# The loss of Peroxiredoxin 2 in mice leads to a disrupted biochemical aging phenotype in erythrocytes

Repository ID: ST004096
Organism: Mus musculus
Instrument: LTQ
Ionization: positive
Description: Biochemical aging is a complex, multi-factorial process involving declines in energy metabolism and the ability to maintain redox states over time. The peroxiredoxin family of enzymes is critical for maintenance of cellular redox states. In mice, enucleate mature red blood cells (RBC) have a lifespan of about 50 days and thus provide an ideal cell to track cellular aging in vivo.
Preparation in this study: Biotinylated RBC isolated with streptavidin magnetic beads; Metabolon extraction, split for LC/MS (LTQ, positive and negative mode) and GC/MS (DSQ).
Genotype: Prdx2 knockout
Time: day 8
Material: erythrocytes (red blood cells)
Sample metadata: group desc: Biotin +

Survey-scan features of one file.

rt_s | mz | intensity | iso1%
290 | 775.6 | 6.7e4 | 68
290 | 769.7 | 6.6e4 | -
290 | 925.1 | 5.3e4 | -
290 | 948.3 | 3.7e4 | -
290 | 282.2 | 3.4e4 | -
290 | 566.7 | 3.1e4 | -
290 | 531.9 | 2.5e4 | -
290 | 541.0 | 1.6e4 | -
291 | 550.7 | 8.7e4 | 39
291 | 764.8 | 8.2e4 | 63
291 | 644.0 | 8.0e4 | -
291 | 789.6 | 7.2e4 | -
291 | 559.4 | 6.6e4 | -
291 | 784.4 | 6.1e4 | -
291 | 783.2 | 4.3e4 | -
291 | 793.2 | 4.0e4 | -
291 | 547.4 | 3.4e4 | -
291 | 548.4 | 2.2e4 | -
291 | 664.0 | 8.8e4 | -
291 | 563.3 | 7.8e4 | -
291 | 806.7 | 7.3e4 | -
291 | 796.6 | 7.2e4 | -
291 | 670.2 | 6.5e4 | -
291 | 671.3 | 5.5e4 | -
291 | 777.6 | 5.2e4 | -
291 | 791.9 | 4.7e4 | -
291 | 648.5 | 4.6e4 | -
291 | 527.3 | 2.9e4 | -
291 | 965.5 | 1.5e4 | -
291 | 494.1 | 1.5e4 | -
291 | 671.6 | 8.1e4 | 60
291 | 686.1 | 6.8e4 | 66
291 | 805.4 | 5.8e4 | -
291 | 692.2 | 5.5e4 | -
291 | 578.3 | 5.1e4 | -
291 | 583.4 | 4.4e4 | -
292 | 832.4 | 7.8e4 | -
292 | 678.8 | 6.7e4 | 58
292 | 810.8 | 6.6e4 | 60
292 | 824.2 | 5.7e4 | -
